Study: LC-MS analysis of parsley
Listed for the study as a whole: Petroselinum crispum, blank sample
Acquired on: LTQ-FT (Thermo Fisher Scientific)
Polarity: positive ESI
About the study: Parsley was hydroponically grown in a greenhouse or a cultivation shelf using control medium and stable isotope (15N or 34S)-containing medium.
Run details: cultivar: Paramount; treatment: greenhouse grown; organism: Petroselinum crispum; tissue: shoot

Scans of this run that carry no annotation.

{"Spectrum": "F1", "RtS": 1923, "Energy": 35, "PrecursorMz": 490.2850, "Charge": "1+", "mass": [177.1251, 283.0940, 326.1566, 344.1711, 472.1966], "int": [36, 999, 13, 32, 15]}

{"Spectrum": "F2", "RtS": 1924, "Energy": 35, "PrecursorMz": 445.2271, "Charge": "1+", "mass": [133.0104, 135.9722, 224.2078, 240.2508, 269.1309, 299.2633, 303.2235, 315.9447, 319.0319, 324.1472, 329.9243, 339.2209, 347.2834, 352.0478, 358.7447, 363.6845, 365.2075, 370.1813, 380.4007, 385.0077, 395.3613, 398.9738, 401.2315, 406.2278, 409.0003, 417.0304, 427.1749, 428.2722], "int": [65, 31, 70, 54, 31, 37, 70, 999, 36, 34, 99, 34, 65, 81, 158, 137, 201, 56, 51, 98, 26, 80, 335, 48, 56, 48, 274, 115]}

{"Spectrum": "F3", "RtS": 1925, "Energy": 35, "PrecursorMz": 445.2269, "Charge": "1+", "mass": [128.1110, 137.1345, 179.0965, 197.1971, 247.0269, 262.8921, 264.1762, 265.0930, 283.1497, 299.1240, 303.2505, 316.1897, 330.7992, 332.1731, 340.7004, 355.1365, 365.1494, 370.2933, 373.1570, 381.3484, 387.0146, 401.4167, 409.1670, 413.0905, 414.9396, 422.4655, 427.1522, 428.4643], "int": [27, 61, 29, 41, 70, 68, 36, 44, 29, 90, 119, 999, 232, 27, 70, 30, 29, 101, 36, 24, 59, 41, 61, 111, 130, 92, 821, 53]}

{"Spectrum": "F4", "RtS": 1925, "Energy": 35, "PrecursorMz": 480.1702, "mass": [181.0978, 233.0704, 264.8824, 268.2117, 281.8532, 301.0089, 310.2375, 318.1882, 325.0540, 332.2050, 333.0733, 347.2983, 349.1603, 351.0505, 395.1367, 405.1178, 406.1890, 408.0887, 408.8862, 421.2343, 426.2971, 427.1078, 435.8844, 444.0090, 444.7763, 450.1013, 461.3692, 462.3861], "int": [42, 81, 78, 49, 51, 67, 75, 358, 94, 35, 37, 36, 61, 357, 153, 145, 39, 82, 60, 50, 243, 122, 35, 536, 999, 80, 60, 276]}

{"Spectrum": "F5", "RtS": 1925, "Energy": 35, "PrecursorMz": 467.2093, "mass": [305.2257, 306.2270, 347.2187], "int": [999, 78, 18]}

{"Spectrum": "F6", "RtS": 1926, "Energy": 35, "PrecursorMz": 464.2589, "mass": [176.9890, 178.1004, 283.2124, 284.3296, 285.1419, 317.2570, 410.3476, 446.2344, 447.0494], "int": [19, 15, 653, 622, 999, 14, 10, 53, 89]}

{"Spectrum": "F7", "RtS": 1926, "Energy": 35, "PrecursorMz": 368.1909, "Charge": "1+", "mass": [147.1692, 182.1241, 185.9796, 189.0892, 201.0584, 203.0734, 207.2348, 234.0696, 247.1103, 252.2469, 254.9485, 265.2910, 297.9781, 309.1181, 311.1995, 315.6914, 322.9067, 325.2751, 326.0148, 327.1928, 328.0894, 333.0128, 337.1802, 340.4035, 341.4065, 351.1532, 351.9171, 361.7090], "int": [81, 59, 78, 70, 76, 329, 308, 101, 55, 59, 153, 44, 52, 130, 185, 122, 92, 228, 93, 260, 92, 147, 234, 76, 76, 999, 152, 59]}

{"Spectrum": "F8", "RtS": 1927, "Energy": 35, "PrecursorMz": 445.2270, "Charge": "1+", "mass": [145.0843, 193.0909, 212.9489, 224.2168, 235.0880, 261.1966, 266.0939, 283.1318, 288.8075, 298.9956, 300.0915, 311.0198, 316.0768, 320.1105, 333.1510, 347.1312, 370.3690, 399.2634, 401.1772, 409.3389, 416.8102, 424.0332, 427.2072, 436.3159], "int": [78, 58, 73, 50, 51, 66, 96, 35, 58, 73, 66, 54, 976, 31, 66, 35, 104, 39, 227, 43, 46, 112, 999, 83]}

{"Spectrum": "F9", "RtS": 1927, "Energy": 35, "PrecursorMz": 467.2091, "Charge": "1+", "mass": [305.1887, 306.2715, 347.2530], "int": [999, 83, 16]}

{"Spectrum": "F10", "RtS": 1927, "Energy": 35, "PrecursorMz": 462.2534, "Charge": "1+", "mass": [176.9944, 178.9515, 181.0219, 219.1404, 283.1593, 284.2054, 285.2269, 332.0455, 399.3672, 446.2269, 446.9086], "int": [22, 11, 19, 13, 587, 539, 999, 12, 11, 42, 66]}

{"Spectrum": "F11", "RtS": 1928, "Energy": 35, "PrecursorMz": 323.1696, "mass": [99.9247, 124.8977, 130.0375, 166.8363, 191.1958, 194.0735, 206.9857, 217.2463, 220.0845, 230.0531, 238.1149, 245.2201, 262.0790, 263.0746, 263.8773, 265.0657, 268.3316, 269.0160, 276.8517, 279.1111, 281.8411, 287.1202, 288.1423, 292.2997, 294.9840, 305.1226, 306.0625, 313.7643], "int": [42, 37, 54, 85, 40, 42, 35, 71, 38, 225, 41, 40, 83, 323, 66, 60, 70, 38, 188, 122, 42, 183, 50, 131, 112, 999, 116, 124]}

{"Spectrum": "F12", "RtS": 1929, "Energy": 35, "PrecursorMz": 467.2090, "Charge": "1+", "mass": [305.1870, 306.2245, 347.2740], "int": [999, 71, 20]}

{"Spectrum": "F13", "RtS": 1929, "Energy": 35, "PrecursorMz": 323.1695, "mass": [156.1626, 194.0601, 202.2557, 220.1272, 225.0561, 234.0873, 235.1263, 238.0251, 241.0857, 243.2318, 247.2323, 248.9633, 252.0631, 259.2611, 263.0897, 275.1404, 277.0091, 277.9586, 287.0352, 288.0873, 291.3081, 293.2727, 295.2968, 302.0243, 305.1571, 311.2389, 314.3280, 317.1605], "int": [41, 38, 44, 58, 25, 56, 103, 73, 38, 30, 34, 40, 26, 29, 150, 33, 119, 96, 73, 34, 127, 25, 63, 73, 999, 38, 185, 32]}

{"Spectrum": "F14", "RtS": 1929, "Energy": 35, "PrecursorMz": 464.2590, "mass": [176.9577, 178.0794, 181.0429, 283.1230, 284.2177, 285.1591, 302.0541, 317.0162, 331.8951, 335.0984, 445.8778, 446.7263], "int": [14, 13, 18, 678, 491, 999, 16, 12, 21, 10, 14, 159]}

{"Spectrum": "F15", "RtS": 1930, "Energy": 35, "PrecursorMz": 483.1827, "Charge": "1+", "mass": [203.0724, 221.7976, 246.0644, 262.1893, 279.9439, 281.1159, 304.2703, 305.0937, 309.1429, 321.1819, 322.2669, 323.1126, 347.0671, 350.7579, 351.4067, 353.2897, 355.9493, 364.2287, 365.2567, 377.1820, 379.1387, 392.1797, 397.3771, 440.6875, 441.3239, 449.9279, 467.2502, 476.1852], "int": [88, 62, 71, 71, 117, 247, 52, 161, 672, 135, 135, 999, 108, 97, 46, 72, 69, 60, 71, 51, 162, 67, 139, 209, 108, 60, 307, 146]}

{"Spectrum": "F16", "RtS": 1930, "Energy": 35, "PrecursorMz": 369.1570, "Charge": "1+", "mass": [189.0082, 197.1357, 206.0572, 207.1159, 219.1842, 230.2268, 234.2891, 246.2485, 249.2985, 257.8711, 258.9289, 303.0346, 309.2758, 322.0613, 323.0821, 327.2437, 328.1965, 333.1831, 337.0563, 341.2630, 351.1396, 352.1493], "int": [83, 90, 32, 307, 79, 83, 115, 131, 108, 43, 36, 108, 133, 61, 236, 226, 39, 51, 530, 141, 999, 216]}

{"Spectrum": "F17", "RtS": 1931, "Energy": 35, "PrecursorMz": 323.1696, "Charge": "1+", "mass": [155.8797, 160.1343, 161.0197, 179.0297, 187.0550, 200.9883, 202.0962, 204.2059, 209.0580, 220.1071, 229.7357, 233.9358, 235.0598, 237.0819, 238.2113, 263.0812, 267.1014, 269.1394, 277.2144, 281.3204, 282.2320, 287.1344, 291.1869, 295.3674, 305.0349, 305.8464, 310.9373, 313.6655], "int": [30, 20, 24, 28, 32, 42, 20, 60, 32, 63, 32, 28, 59, 29, 53, 111, 32, 49, 68, 67, 31, 32, 59, 62, 999, 54, 70, 71]}

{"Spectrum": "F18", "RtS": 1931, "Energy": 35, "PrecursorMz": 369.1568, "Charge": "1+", "mass": [189.1068, 198.9809, 203.1496, 207.1939, 213.1440, 234.2533, 237.2589, 249.0027, 252.2959, 269.0139, 283.9743, 284.8849, 289.0512, 307.1778, 308.9694, 316.2085, 323.1158, 324.2443, 325.2537, 327.2787, 333.1967, 337.1136, 340.3876, 341.0285, 341.6559, 351.0654, 352.0997, 355.1672], "int": [163, 50, 29, 146, 48, 31, 43, 83, 62, 37, 29, 33, 52, 33, 32, 60, 52, 52, 54, 152, 58, 167, 66, 50, 54, 999, 97, 188]}

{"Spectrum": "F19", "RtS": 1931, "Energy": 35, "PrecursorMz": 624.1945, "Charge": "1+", "mass": [211.1166, 213.0669, 233.0397, 251.0282, 282.9513, 300.0195, 394.8845, 426.1946, 444.2186, 462.0647, 569.8601, 570.6821, 588.3563, 589.0262, 606.2165], "int": [124, 12, 84, 24, 40, 904, 10, 12, 11, 999, 21, 72, 65, 48, 35]}

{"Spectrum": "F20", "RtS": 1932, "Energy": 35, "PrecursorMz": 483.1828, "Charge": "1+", "mass": [147.0791, 203.1293, 234.1077, 263.9531, 280.2090, 281.0943, 282.1474, 304.8875, 309.2430, 321.0828, 322.3004, 323.2463, 347.0779, 353.2769, 355.8730, 364.3531, 365.2906, 379.2100, 387.2791, 397.2204, 399.0952, 417.2133, 423.3292, 437.4076, 441.2488, 449.3185, 467.1301, 476.9477], "int": [54, 108, 64, 59, 82, 124, 223, 196, 999, 254, 380, 875, 100, 271, 54, 52, 115, 102, 73, 164, 85, 63, 74, 53, 895, 85, 312, 116]}

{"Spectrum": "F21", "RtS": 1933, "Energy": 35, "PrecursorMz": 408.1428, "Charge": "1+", "mass": [176.0545, 186.0145, 244.0619, 261.1555, 262.0806, 279.1487, 333.1196, 390.1681, 391.2841], "int": [51, 10, 13, 62, 69, 999, 16, 21, 113]}

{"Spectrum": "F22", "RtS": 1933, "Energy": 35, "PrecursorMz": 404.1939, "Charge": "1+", "mass": [181.0878, 203.8889, 206.1654, 211.2385, 222.9292, 229.0076, 239.2597, 241.9945, 254.1857, 261.0911, 262.0267, 275.2658, 286.2267, 314.0310, 317.0788, 341.2026, 345.1782, 346.1979, 358.3651, 358.9754, 360.3712, 368.0142, 376.2697, 385.0535, 386.0982, 387.0529, 392.7523, 395.8310], "int": [135, 107, 313, 225, 82, 78, 92, 999, 201, 160, 256, 128, 72, 195, 102, 169, 219, 128, 129, 169, 112, 428, 82, 331, 652, 277, 353, 107]}

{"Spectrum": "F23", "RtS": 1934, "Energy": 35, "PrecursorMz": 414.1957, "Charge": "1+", "mass": [163.0879, 184.7804, 234.1757, 265.2434, 267.9625, 269.1229, 273.2769, 285.2310, 307.3232, 322.1396, 324.9774, 327.3663, 342.1974, 344.2378, 360.1172, 368.2805, 378.2856, 381.1786, 382.1081, 386.0359, 393.4453, 394.9420, 396.1323, 396.7613, 399.8099], "int": [243, 495, 165, 582, 126, 532, 140, 292, 190, 234, 190, 190, 533, 377, 293, 697, 430, 254, 255, 407, 203, 191, 999, 61, 647]}

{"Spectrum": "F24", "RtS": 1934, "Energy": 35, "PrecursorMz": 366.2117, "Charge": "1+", "mass": [109.9062, 129.9910, 138.0788, 150.9857, 176.2207, 190.0797, 193.9805, 200.8689, 203.2385, 235.0345, 236.2365, 247.1364, 252.9310, 263.3055, 264.0278, 311.8598, 320.0004, 322.0063, 324.1958, 330.2834, 336.1710, 337.2090, 338.2335, 339.2147, 348.3064, 348.9681, 352.1008], "int": [61, 66, 56, 61, 71, 45, 150, 265, 127, 423, 202, 111, 273, 77, 122, 51, 102, 51, 66, 334, 227, 252, 411, 361, 999, 162, 381]}

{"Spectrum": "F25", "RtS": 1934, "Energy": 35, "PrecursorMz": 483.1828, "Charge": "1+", "mass": [182.8773, 259.3105, 280.1536, 281.1346, 282.2527, 287.2455, 305.0868, 309.1852, 317.0547, 321.2401, 322.1815, 323.2399, 347.2525, 354.1489, 364.1323, 365.0988, 379.1519, 393.3292, 422.7304, 436.1583, 439.0490, 441.1507, 453.7990, 455.2008, 466.5177, 467.1447, 468.0615, 475.7406], "int": [38, 65, 103, 241, 241, 50, 150, 239, 52, 276, 317, 999, 290, 79, 36, 49, 40, 41, 103, 43, 46, 406, 49, 41, 42, 369, 46, 109]}

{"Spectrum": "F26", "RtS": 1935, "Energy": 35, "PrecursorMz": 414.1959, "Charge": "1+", "mass": [126.8519, 166.1736, 175.8316, 199.0763, 217.2469, 234.0772, 234.7748, 251.3077, 252.1678, 265.1746, 279.0017, 283.2794, 285.2012, 311.0627, 319.7498, 324.1190, 333.0572, 338.8001, 353.9937, 355.3104, 369.0968, 370.3643, 378.2967, 386.9825, 395.0436, 396.2308, 397.3152, 400.3558], "int": [134, 72, 68, 107, 102, 124, 162, 278, 117, 164, 254, 351, 351, 173, 140, 95, 134, 78, 223, 446, 73, 173, 156, 292, 157, 999, 149, 284]}

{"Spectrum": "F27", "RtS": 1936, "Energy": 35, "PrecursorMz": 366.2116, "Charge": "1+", "mass": [126.9776, 136.1795, 150.9695, 163.0315, 171.1340, 189.0735, 200.9834, 203.9284, 220.8573, 221.8089, 235.2192, 245.8015, 276.1882, 300.0955, 302.1736, 304.1929, 310.9825, 312.1234, 317.8759, 320.1312, 321.3268, 330.3262, 337.9579, 346.3308, 348.1974], "int": [60, 79, 137, 182, 57, 49, 30, 57, 60, 118, 113, 38, 76, 80, 50, 102, 93, 53, 68, 132, 196, 72, 72, 42, 999]}

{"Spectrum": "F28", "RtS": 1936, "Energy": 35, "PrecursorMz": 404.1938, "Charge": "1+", "mass": [136.9144, 153.0586, 163.8445, 182.9043, 205.1271, 229.0785, 231.8729, 242.2282, 254.1316, 273.2366, 274.7281, 283.3093, 301.1209, 311.0999, 313.1530, 321.7500, 340.1601, 358.3471, 360.0152, 361.4277, 368.2853, 369.0849, 375.4356, 376.9358, 386.0668, 395.4835], "int": [132, 166, 55, 76, 83, 166, 235, 772, 228, 83, 223, 345, 131, 203, 104, 237, 118, 188, 168, 175, 401, 237, 91, 111, 999, 174]}

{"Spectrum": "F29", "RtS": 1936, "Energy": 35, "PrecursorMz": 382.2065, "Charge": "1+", "mass": [201.8740, 216.9232, 220.1689, 260.0634, 293.2223, 311.2178, 364.3451, 365.2201, 373.9395], "int": [522, 148, 312, 488, 413, 262, 672, 624, 999]}

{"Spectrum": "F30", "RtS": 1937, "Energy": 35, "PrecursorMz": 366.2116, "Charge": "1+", "mass": [136.0997, 176.1127, 189.1336, 201.1764, 203.9970, 214.8626, 217.1964, 235.1805, 236.9372, 243.2256, 253.2665, 263.8350, 268.0829, 283.3253, 291.2417, 295.9055, 300.0888, 304.2012, 305.8883, 308.1157, 320.2413, 324.2371, 330.0266, 336.1177, 337.9135, 339.3178, 348.1393, 357.3871], "int": [55, 41, 27, 21, 155, 34, 18, 86, 32, 32, 69, 92, 43, 57, 89, 98, 52, 39, 37, 23, 45, 32, 213, 57, 83, 42, 999, 73]}
